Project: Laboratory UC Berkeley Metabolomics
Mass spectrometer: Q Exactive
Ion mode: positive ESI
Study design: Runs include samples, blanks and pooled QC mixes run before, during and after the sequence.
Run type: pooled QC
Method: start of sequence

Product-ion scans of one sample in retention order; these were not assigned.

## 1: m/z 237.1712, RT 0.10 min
56.0500 15
58.0656 12
59.0609 10
70.0654 11
73.0287 15
73.0763 14
83.0605 14
85.0761 12
87.0441 18
89.0598 29
97.0761 23
99.0917 11
109.0762 14
111.0919 22
112.0871 12
123.0919 14
124.0873 12
125.1077 15
133.0862 11
137.1078 11
138.1030 16
139.1234 14
152.1184 10
166.1341 12
210.1605 15
210.1967 11
220.1442 12
237.1707 100

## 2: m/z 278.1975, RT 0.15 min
56.0500 39
58.0656 18
59.0608 19
70.0655 18
73.0763 25
83.0605 27
97.0761 54
99.0918 18
109.0763 26
111.0919 38
112.0872 19
113.1074 18
123.0919 21
124.0874 28
125.1077 27
126.1030 19
137.1078 22
138.1028 22
149.0235 28
152.1182 25
166.1343 16
178.1339 17
194.1296 20
208.1445 19
251.1866 38
252.2071 26
253.2023 21
278.1974 100

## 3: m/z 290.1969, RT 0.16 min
56.0500 30
58.0656 25
59.0608 23
73.0763 21
83.0604 29
85.0762 19
97.0761 41
109.0761 25
111.0918 37
112.0871 17
123.0919 26
124.0871 28
125.1075 20
126.1027 21
137.1078 21
138.1029 30
150.1026 24
152.1183 16
164.1184 18
178.1341 15
205.1454 15
219.1604 18
263.1866 23
263.2230 17
264.1824 20
264.2066 17
265.2022 27
290.1971 100

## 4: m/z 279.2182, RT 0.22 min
56.0500 43
58.0656 29
59.0608 27
70.0654 20
72.0810 26
73.0762 47
83.0605 46
85.0762 22
87.0441 28
87.0917 21
97.0762 52
109.0762 33
111.0918 45
112.0871 22
123.0920 26
124.0871 27
125.1076 37
138.1029 23
139.0870 23
140.1186 20
149.0236 48
151.1231 20
154.0976 21
194.1293 28
209.1403 19
252.2069 19
253.2023 28
279.2170 100

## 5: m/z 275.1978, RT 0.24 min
56.0501 44
58.0658 32
59.0609 26
70.0656 35
73.0764 35
83.0605 50
97.0761 77
109.0764 41
110.0717 36
111.0918 51
112.0874 35
123.0918 53
124.0872 61
125.1079 38
136.0875 31
137.1078 37
138.1030 55
150.1032 43
164.1187 41
166.1339 24
191.1297 26
205.1457 28
219.1611 28
248.1877 37
249.1709 56
249.2075 51
259.1555 24
275.1985 100

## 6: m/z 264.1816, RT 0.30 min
56.0500 26
59.0608 24
70.0656 15
73.0763 22
83.0605 24
85.0763 14
97.0761 34
99.0919 14
109.0764 15
111.0918 36
112.0873 18
123.0921 21
124.0874 19
125.1078 22
126.1031 20
137.1078 23
138.1032 22
150.1029 17
152.1184 23
153.1028 18
166.1345 15
167.1183 16
168.1137 18
237.1708 29
238.1919 14
247.1559 13
248.1759 13
264.1815 100

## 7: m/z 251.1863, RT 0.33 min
56.0500 19
58.0655 13
59.0608 10
73.0287 22
73.0764 17
83.0604 13
85.0761 12
87.0441 18
89.0596 13
97.0761 25
103.0390 10
109.0762 16
111.0918 17
113.1073 11
123.0918 12
124.0871 11
125.1075 13
137.1075 12
138.1030 15
139.0868 10
152.1182 12
180.1132 11
180.1495 11
182.1291 11
223.1551 15
224.1755 13
225.1705 14
251.1864 100

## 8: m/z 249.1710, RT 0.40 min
56.0500 21
59.0608 13
73.0287 23
73.0763 18
83.0606 23
84.0809 13
85.0761 20
97.0761 32
109.0763 19
110.0714 13
111.0918 22
112.0871 26
123.0919 19
124.0873 21
125.1077 15
126.1029 21
136.0875 13
137.1078 18
138.1032 24
150.1029 17
152.1184 17
164.1184 18
180.1136 14
221.1766 15
222.1601 15
223.1553 25
224.1758 18
249.1710 100

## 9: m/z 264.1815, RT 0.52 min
56.0500 22
59.0608 17
72.0810 14
73.0763 18
83.0605 28
84.0808 16
85.0761 16
97.0761 40
111.0919 28
112.0869 17
123.0919 30
124.0873 34
128.9536 18
136.0872 16
138.1031 27
152.1184 18
164.1185 16
166.1338 15
178.1345 16
180.1134 14
182.1292 15
194.1295 16
206.1296 16
206.1402 15
237.1709 26
238.1913 26
247.1552 22
264.1816 100

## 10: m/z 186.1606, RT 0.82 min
55.9349 53
56.0500 64
58.0656 43
72.0811 54
75.9355 37
84.9599 40
86.0602 42
100.0757 49
100.9671 48
105.9349 67
114.0916 67
115.0869 44
115.9542 56
116.9520 63
117.9595 34
119.9755 46
123.9456 36
127.0869 41
128.9510 96
132.9571 39
141.1029 38
144.9567 36
162.9674 47
163.9403 100
168.1133 39
169.1336 61
181.9513 42
186.1606 94

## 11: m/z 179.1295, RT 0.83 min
72.9374 11
90.9477 5
97.0761 4
111.0919 5
111.9685 7
113.9639 100
131.9746 18
141.9589 30
154.1340 5
159.0132 5
159.9692 16

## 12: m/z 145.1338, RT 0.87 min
55.0547 10
56.0500 27
58.0656 23
59.0608 13
60.0449 12
70.0655 16
72.0447 11
72.0811 48
73.0763 18
81.0700 14
84.9599 14
85.0761 14
86.0601 38
86.0965 25
99.0441 21
100.0757 37
100.1121 100
101.1156 11
103.0867 42
121.9665 24
122.0194 19
123.9648 11
127.0868 28
127.1232 25
128.0709 17
128.1073 29
128.1436 19
145.1338 92

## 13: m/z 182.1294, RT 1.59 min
72.9374 11
97.9689 4
105.0337 5
112.9670 7
113.9639 100
131.9746 18
141.9589 30
159.9693 15
182.1293 23

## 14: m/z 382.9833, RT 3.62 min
64.9778 10
90.9767 9
148.0405 5
183.9310 5
193.1032 5
314.9957 100
315.9988 15
316.9930 9
343.3277 6

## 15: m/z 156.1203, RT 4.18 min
77.0419 8
78.9972 8
79.0214 9
87.0625 13
93.0367 5
95.0856 4
97.0076 16
97.0648 7
105.0731 100
106.0727 5
106.0764 5
106.9920 45
115.0939 8
125.0028 41
133.1046 32

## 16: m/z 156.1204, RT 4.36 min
77.0420 8
78.9973 7
79.0214 7
87.0626 13
93.0367 7
97.0077 11
105.0732 100
106.0727 7
106.0765 5
106.9921 32
115.0939 10
125.0028 31
133.1047 33

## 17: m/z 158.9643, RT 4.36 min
55.9349 27
70.9582 4
72.9374 7
78.9972 7
88.9685 8
90.9479 7
90.9767 100
95.0856 5
97.0078 14
102.0914 6
106.9921 32
107.0699 4
107.9506 9
113.9640 19
125.0028 33
125.9612 4
128.9510 38
131.9747 14
135.9458 17
146.9618 11

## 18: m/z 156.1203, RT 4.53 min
77.0419 9
78.9972 4
87.0625 14
93.0368 6
97.0077 5
105.0732 100
106.0727 5
106.9921 21
115.0939 9
125.0028 19
133.1046 32

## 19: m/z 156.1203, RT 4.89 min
77.0419 9
87.0625 13
93.0367 7
97.0076 4
105.0731 100
106.0727 5
106.0764 5
106.9920 10
115.0939 9
125.0028 10
133.1046 32

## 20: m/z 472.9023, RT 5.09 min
64.9777 100
90.9767 15
91.8886 7
118.9452 4
135.0033 6
193.1556 4
200.9526 85
325.8981 6

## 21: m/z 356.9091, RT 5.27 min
73.0287 9
90.9767 100
133.0860 4
220.9348 80
288.9218 23
296.0839 4
298.0712 9
312.0865 10
326.1016 7

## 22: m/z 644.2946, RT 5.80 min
90.9767 8
158.9642 8
226.9511 11
268.0968 100
269.1000 20
286.1075 32
287.1114 5
314.1386 27

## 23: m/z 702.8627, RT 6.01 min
76.9356 6
90.9767 58
118.8378 5
131.1129 5
158.9641 71
166.1612 5
219.8165 5
226.9515 100
261.9724 6
335.7549 6
362.6904 6
362.9263 7

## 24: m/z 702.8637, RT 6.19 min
60.9322 4
89.0599 7
90.9766 56
145.1794 5
158.9640 51
171.8350 5
196.7807 4
209.0399 5
226.9515 100
276.1010 5
362.9267 12
486.5004 5
512.0375 5
598.9211 7
609.4686 5
659.7954 6

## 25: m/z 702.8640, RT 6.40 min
90.9767 68
129.8545 4
158.9640 65
226.9515 100
227.9551 7
294.9383 6
362.9261 9
396.7308 5

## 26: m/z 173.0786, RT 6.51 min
57.0702 3
58.0655 5
61.9446 3
61.9964 3
70.0653 4
71.9616 4
74.0525 4
86.1080 4
87.0442 12
100.1122 9
109.1014 7
111.0808 5
128.1436 8
173.0787 100

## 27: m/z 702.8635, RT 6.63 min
90.9767 55
156.0555 4
158.9642 55
226.9516 100
294.9402 5
362.9261 12
373.8969 5

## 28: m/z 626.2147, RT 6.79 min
64.9778 7
73.0471 61
82.0099 5
85.1071 5
90.9766 7
91.0574 73
148.9449 6
149.0451 9
158.9643 9
167.0558 9
205.8363 6
223.0638 44
225.0430 35
268.9785 11
281.0509 17
285.0099 50
297.0820 10
299.0618 57
300.0626 18
341.3300 7
355.0701 100
356.0702 23
359.0304 13
360.0287 6
371.1010 26
429.0859 7

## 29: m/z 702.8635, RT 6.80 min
89.0597 5
90.9767 52
91.8877 7
158.9641 59
226.9515 100
294.9380 5
362.9270 16

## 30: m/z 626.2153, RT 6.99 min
73.0470 72
91.0574 88
149.0451 10
167.0557 12
223.0636 70
224.0627 10
225.0430 42
226.0433 8
227.0222 6
268.9785 10
281.0507 16
283.0320 5
285.0096 64
286.0096 11
297.0826 9
299.0617 59
300.0617 14
303.0206 4
341.0179 4
355.0701 100
356.0702 28
357.0672 10
359.0280 22
360.0289 9
371.1011 29
372.1015 12
373.0805 7
429.0888 9

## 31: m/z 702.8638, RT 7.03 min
90.9766 50
91.8866 4
91.8894 12
158.9642 53
226.9516 100
362.9265 11

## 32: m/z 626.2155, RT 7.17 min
73.0470 87
91.0574 100
149.0449 13
167.0556 16
223.0637 60
224.0629 10
225.0430 43
226.0431 8
227.0222 10
268.9781 10
281.0512 18
282.0515 5
283.0305 6
285.0097 56
286.0101 17
297.0824 10
299.0616 57
300.0620 11
301.0591 5
303.0201 5
355.0700 86
356.0706 26
357.0676 7
359.0284 24
360.0290 7
371.1013 26
372.1015 8
429.0883 5

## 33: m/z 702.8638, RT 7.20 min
89.0599 4
90.9766 72
158.9641 79
226.9515 100
362.9266 11
624.7277 4
638.8156 4

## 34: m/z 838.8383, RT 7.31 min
62.9773 4
90.9765 37
158.9640 34
226.9516 100
288.1888 6
328.6975 6
362.9267 9
377.7684 6
430.9132 9
703.4457 7
753.3174 7

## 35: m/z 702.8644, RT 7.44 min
68.9977 4
81.9330 5
87.0421 4
89.9493 4
90.9767 51
128.0814 4
144.0945 4
158.9641 69
226.9517 100
362.9265 8
368.9788 5
542.6121 5
542.9337 6
587.4501 6
701.0692 6

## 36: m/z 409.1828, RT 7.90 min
55.0548 4
57.0704 41
59.9907 23
81.0187 15
89.0420 5
89.0598 4
116.0530 71
117.0564 4
172.1155 100
173.1193 15
195.1240 6
204.0876 22
221.1756 4
250.1781 10
251.1807 4

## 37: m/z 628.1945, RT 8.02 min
73.0471 71
75.0263 6
91.0574 84
92.0569 6
149.0450 12
167.0555 11
223.0636 73
224.0635 19
225.0428 18
243.2022 5
268.9775 6
281.0510 11
285.0096 57
286.0092 12
299.0618 44
300.0625 9
331.1823 5
341.0157 5
355.0702 100
356.0709 24
357.0684 9
359.0278 23
371.1014 32
372.1017 6
372.7535 6
427.9734 5
430.0901 6
529.2701 5

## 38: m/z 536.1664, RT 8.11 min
73.0470 16
91.0573 17
149.0450 33
167.0555 38
221.0844 6
223.0639 7
225.0430 6
239.0948 7
281.0511 22
282.0510 6
299.0616 100
300.0618 22
301.0591 8
344.9763 9
359.0273 5
415.0367 6
416.0370 4

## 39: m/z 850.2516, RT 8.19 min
73.0471 89
91.0574 100
92.0570 5
149.0450 26
167.0555 33
221.0843 8
223.0636 30
225.0429 24
227.0221 5
239.0949 7
268.9781 12
281.0510 13
285.0096 61
286.0095 12
297.0823 8
299.0617 65
300.0620 12
341.0178 7
355.0699 93
356.0703 25
357.0671 8
359.0284 36
360.0285 10
371.1010 23
372.1024 7
373.0802 5
429.0887 12

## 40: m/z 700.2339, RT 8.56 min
73.0471 58
91.0574 75
149.0450 13
167.0556 15
223.0637 35
224.0629 4
225.0430 20
239.0948 5
268.9786 8
281.0510 15
285.0097 47
286.0096 10
297.0824 14
299.0618 59
300.0620 12
301.0583 5
341.0179 6
355.0700 100
356.0703 31
357.0673 9
359.0285 31
360.0286 9
361.0259 4
371.1012 34
372.1016 11
373.0802 7
429.0888 15
430.0890 6

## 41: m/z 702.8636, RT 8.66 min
90.9767 53
158.9641 54
226.9515 100
227.9550 4
362.9264 12

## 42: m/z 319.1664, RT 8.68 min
64.9779 10
90.9767 81
91.8896 15
99.9402 4
105.1108 4
111.0115 4
132.0535 4
176.1185 4
184.8892 60
218.1146 5
241.2300 4
252.8768 7
262.7394 4
316.3512 5
319.1666 100

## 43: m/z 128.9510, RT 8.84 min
77.9989 23
86.0065 7
87.0041 100
96.0093 6
111.9685 4
113.9639 60

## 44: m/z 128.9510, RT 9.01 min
77.9989 21
86.0064 5
87.0041 100
96.0093 8
97.0077 4
113.9639 57
